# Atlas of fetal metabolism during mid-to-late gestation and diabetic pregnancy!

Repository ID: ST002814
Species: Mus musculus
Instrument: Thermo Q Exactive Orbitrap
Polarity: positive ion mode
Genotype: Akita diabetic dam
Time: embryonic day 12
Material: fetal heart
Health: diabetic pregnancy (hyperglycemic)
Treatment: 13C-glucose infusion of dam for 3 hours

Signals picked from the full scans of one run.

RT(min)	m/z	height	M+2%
12.46	382.1992	2.2e4	-
12.46	195.0912	2.1e4	-
12.46	413.1631	2.0e4	-
12.46	468.2426	2.0e4	-
12.46	435.1578	1.8e4	-
12.46	461.2916	1.3e4	-
12.46	112.0758	1.3e4	-
12.46	324.0621	1.2e4	-
12.46	262.1429	1.1e4	-
12.46	429.1409	1.1e4	-
12.46	195.0647	1.0e4	-
12.46	527.2496	9.9e3	-
12.46	118.1002	9.2e3	-
12.46	413.1757	7.8e3	-
12.46	226.1795	7.6e3	-
12.46	172.1692	7.3e3	-
12.46	283.0357	7.0e3	-
12.52	147.0922	1.6e5	-
12.52	147.1077	1.1e5	-
12.52	212.0134	5.8e4	-
12.52	147.1342	4.7e4	-
12.52	402.1632	2.9e4	-
12.52	207.0916	2.9e4	-
12.52	147.1245	2.1e4	-
12.52	147.0987	2.0e4	-
12.52	369.0552	1.8e4	-
12.52	380.1809	1.6e4	-
12.52	229.0736	1.6e4	-
12.52	168.0685	1.5e4	-
12.52	335.1859	1.5e4	-
12.52	300.1942	1.4e4	-
12.52	212.1407	1.3e4	-
12.52	317.1844	1.1e4	-
12.52	130.0693	1.0e4	-
12.52	393.1384	1.0e4	-
12.52	285.0686	9.8e3	-
12.52	447.3455	9.3e3	-
12.52	169.0705	9.3e3	-
12.52	377.1609	9.3e3	-
12.52	213.0636	9.0e3	-
12.52	457.1400	8.9e3	-
12.52	200.1832	8.9e3	-
12.52	239.0977	8.9e3	-
12.52	212.0461	8.6e3	-
12.52	187.1074	8.2e3	-
12.52	596.2892	8.0e3	-
12.52	250.1004	7.5e3	-
12.52	297.1589	7.3e3	-
12.52	246.2423	6.9e3	-
12.52	231.1429	6.4e3	-
12.52	104.0427	6.2e3	-
12.52	190.9570	5.2e3	-
12.57	147.0645	1.1e5	-
12.57	147.0947	1.1e5	-
12.57	212.1052	9.0e4	-
12.57	404.2055	1.8e4	-
12.57	212.1112	1.8e4	-
12.57	251.1595	1.6e4	-
12.57	229.1539	1.5e4	-
12.57	380.1693	1.1e4	-
12.57	347.0733	9.3e3	-
12.57	330.2014	8.9e3	-
12.57	226.1070	8.7e3	-
12.57	261.1054	8.6e3	-
12.57	172.1124	7.5e3	-
12.57	431.0106	6.8e3	-
12.63	322.0758	6.4e4	-
12.63	266.0780	3.5e4	-
12.63	174.1234	2.6e4	-
12.63	344.0576	2.5e4	-
12.63	212.0746	2.1e4	-
12.63	192.0797	1.9e4	-
12.63	311.0346	1.7e4	-
12.63	468.1813	1.2e4	-
12.63	128.0817	9.1e3	-
12.63	188.0915	8.5e3	-
12.63	291.0230	8.4e3	-
12.63	138.0548	7.0e3	-
12.63	212.3408	6.9e3	-
12.63	129.0657	6.7e3	-
12.63	296.2574	6.5e3	-
12.63	115.0948	6.4e3	-
12.63	161.0919	6.2e3	-
12.63	183.1376	5.5e3	-
12.68	212.0101	3.4e4	-
12.68	249.0666	1.9e4	-
12.68	166.0860	7.2e3	-
12.74	299.2572	7.4e3	-
12.74	159.1238	7.4e3	-
12.79	212.0622	7.3e4	-
12.79	200.1641	8.7e3	-
12.85	175.0945	5.8e4	-
12.85	157.1697	3.7e4	-
12.85	244.9324	6.3e3	-
12.85	298.2732	5.0e3	-
12.91	180.0441	4.7e4	-
12.91	175.1084	2.7e4	-
12.91	175.1374	1.1e4	-
12.91	286.2116	7.0e3	-
12.91	206.1389	4.8e3	-
12.97	175.1432	1.0e5	-
12.97	175.0563	7.5e4	-
12.97	175.1494	3.4e4	-
12.97	175.0851	2.3e4	-
12.97	218.1382	1.1e4	-
12.97	285.1800	1.0e4	-
12.97	124.0406	7.1e3	-
12.97	211.1690	6.7e3	-
12.97	137.0247	5.4e3	-
13.02	176.1161	1.8e5	-
13.02	212.0905	1.3e5	-
13.02	164.0665	1.2e5	16
13.02	219.0823	1.2e5	-
13.02	386.2056	1.0e5	-
13.02	212.0591	6.4e4	-
13.02	158.0921	6.2e4	-
13.02	219.1082	4.4e4	-
13.02	238.1142	3.4e4	-
13.02	254.0917	2.8e4	-
13.02	349.2295	2.8e4	-
13.02	371.2113	2.4e4	-
13.02	237.0805	2.2e4	-
13.02	70.0651	2.1e4	-
13.02	213.0742	2.1e4	-
13.02	276.0735	1.7e4	-
13.02	259.0746	1.7e4	-
13.02	327.3360	1.6e4	-
13.02	179.0901	1.6e4	-
13.02	408.1873	1.5e4	-
13.02	130.0974	1.3e4	-
13.02	235.0560	1.2e4	-
13.02	295.1182	1.2e4	-
13.02	277.0725	9.5e3	-
13.02	300.2010	8.6e3	-
13.02	240.1702	8.6e3	-
13.02	319.0291	7.5e3	-
13.02	279.1007	7.3e3	-
13.02	528.4969	7.0e3	-
13.02	430.1692	6.1e3	-
13.02	406.2221	5.8e3	-
13.02	172.1097	5.0e3	-
13.02	170.0925	4.7e3	-
13.07	284.1960	1.6e5	-
13.07	175.0588	5.7e4	-
13.07	175.1255	4.7e4	-
13.07	428.2743	3.6e4	-
13.07	175.1288	3.0e4	-
13.07	295.0768	2.8e4	-
13.07	317.0588	2.1e4	-
13.07	358.2325	1.5e4	-
13.07	201.1155	1.5e4	-
13.07	235.0974	1.5e4	-
13.07	212.0537	1.3e4	-
13.07	325.3204	7.9e3	-
13.07	316.2837	7.5e3	-
13.07	280.1747	7.3e3	-
13.07	273.2528	7.1e3	-
13.07	75.0558	6.7e3	-
13.07	198.0070	6.5e3	-
13.07	313.0746	6.4e3	-
13.07	408.2212	6.4e3	-
13.07	165.1020	5.8e3	-
13.07	180.0860	5.3e3	-
13.13	175.1455	8.9e4	-
13.13	175.1105	8.6e4	-
13.13	175.0948	8.0e4	-
13.13	175.1809	5.3e4	-
13.13	165.0672	1.6e4	-
13.13	175.1033	1.3e4	-
13.13	216.1703	1.2e4	-
13.13	175.1402	1.2e4	-
13.13	339.2633	1.1e4	-
13.13	184.9657	8.0e3	-
13.13	238.0912	7.3e3	-
13.13	190.1436	6.9e3	-
13.13	246.9214	6.7e3	-
13.13	616.1744	6.0e3	-
13.13	208.1542	5.8e3	-
13.13	181.1331	5.4e3	-
13.13	181.1219	5.2e3	-
13.13	392.2861	5.0e3	-
13.19	175.0987	1.2e4	-
13.19	213.1229	5.9e3	-
13.19	214.1796	4.3e3	-
13.24	137.0707	2.2e5	-
13.24	175.1351	1.2e4	-
13.24	320.2170	7.1e3	-
13.24	140.0210	6.6e3	-
13.24	198.0969	6.1e3	-
13.24	204.1593	5.3e3	-
13.24	205.0039	4.1e3	-
13.30	255.0969	1.7e4	-
13.30	336.9139	1.0e4	-
13.30	94.0655	4.6e3	-
13.30	306.1804	4.4e3	-
13.30	330.0720	3.9e3	-
13.36	193.0014	1.0e4	-
13.36	154.0860	5.1e3	-
13.36	118.0905	5.0e3	-
13.36	118.0504	4.8e3	-
